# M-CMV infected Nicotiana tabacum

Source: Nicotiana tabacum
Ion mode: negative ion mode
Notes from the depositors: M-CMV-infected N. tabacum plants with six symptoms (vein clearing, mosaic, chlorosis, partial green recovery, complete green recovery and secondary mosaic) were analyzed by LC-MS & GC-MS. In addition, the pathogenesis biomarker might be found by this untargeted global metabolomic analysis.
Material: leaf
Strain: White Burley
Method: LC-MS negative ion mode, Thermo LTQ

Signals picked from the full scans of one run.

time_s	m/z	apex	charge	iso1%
138	388.4	8.0e2	-	-
139	336.0	2.7e3	-	-
139	385.2	1.1e3	-	-
139	321.1	1.1e3	-	-
139	625.3	7.0e2	-	-
139	455.2	2.8e3	1	34
139	106.2	2.1e3	-	-
139	160.2	1.9e3	-	-
139	554.9	1.4e3	-	-
139	343.3	7.6e2	-	-
139	387.2	7.3e2	-	-
140	215.1	3.9e3	1	15
140	393.2	3.4e3	1	22
140	570.8	8.3e2	-	-
140	335.2	7.1e2	-	-
140	586.4	6.8e2	-	-
140	424.2	8.0e2	1	41
140	322.7	6.9e2	-	-
141	178.2	2.0e3	-	-
141	265.3	1.2e3	-	-
141	585.3	8.9e2	-	-
141	629.4	7.1e2	-	-
141	250.8	1.7e3	-	-
141	272.2	1.1e3	-	-
141	265.1	1.1e3	-	-
141	462.3	9.4e2	-	-
141	479.2	8.3e2	-	-
141	684.3	7.7e2	-	-
141	285.5	7.1e2	-	-
142	604.9	1.3e3	1	52
142	506.9	7.3e2	-	-
142	358.3	9.1e2	-	-
142	529.3	7.9e2	1	51
142	485.3	7.9e2	-	-
143	413.1	1.6e3	-	-
143	278.7	1.4e3	-	-
143	526.2	8.9e2	-	-
143	420.4	7.9e2	-	-
143	415.3	7.3e2	-	-
143	567.4	1.1e3	-	-
143	377.2	9.8e2	-	-
143	445.3	9.5e2	-	-
143	458.4	7.3e2	-	-
144	369.0	1.9e3	-	-
144	356.2	1.5e3	-	-
144	446.2	9.2e2	-	-
144	266.4	8.7e2	-	-
144	419.2	7.9e2	-	-
144	317.3	7.8e2	-	-
144	707.4	6.7e2	-	-
144	371.2	1.4e3	-	-
144	322.3	1.4e3	-	-
144	390.2	1.2e3	-	-
144	386.1	1.1e3	-	-
144	611.4	7.2e2	-	-
144	345.1	7.0e2	-	-
145	407.1	8.9e2	-	-
145	321.2	8.3e2	-	-
145	220.3	7.0e2	-	-
145	362.1	7.6e2	-	-
145	335.1	7.3e2	-	-
145	363.3	7.3e2	-	-
145	343.0	6.8e2	-	-
145	513.2	6.7e2	-	-
146	359.1	1.4e3	-	-
146	537.0	1.4e3	-	-
146	536.5	8.0e2	-	-
147	441.3	2.3e3	1	19
147	433.3	9.2e2	-	-
147	340.3	8.2e2	-	-
147	375.1	8.2e2	-	-
147	307.1	7.6e2	-	-
147	535.3	7.3e2	-	-
147	543.5	7.0e2	-	-
147	486.2	2.9e3	1	32
147	222.2	1.7e3	-	-
147	436.3	7.9e2	-	-
148	111.1	2.5e3	-	-
148	263.1	1.4e3	-	-
148	819.1	1.0e3	1	60
148	344.3	1.4e3	-	-
148	537.4	9.5e2	-	-
148	420.4	9.1e2	-	-
149	367.1	1.2e3	-	-
149	533.2	1.1e3	-	-
149	221.1	1.1e3	-	-
149	393.2	1.0e3	-	-
149	581.5	1.0e3	-	-
149	277.2	8.2e2	-	-
149	282.3	8.0e2	-	-
149	510.3	6.8e2	-	-
149	514.9	5.3e3	1	29
149	431.3	1.4e3	-	-
149	235.2	1.1e3	-	-
149	546.5	9.1e2	-	-
149	509.2	8.8e2	-	-
149	313.0	7.4e2	-	-
149	484.9	3.5e3	-	-
149	306.2	6.9e2	-	-
150	515.1	1.7e3	-	-
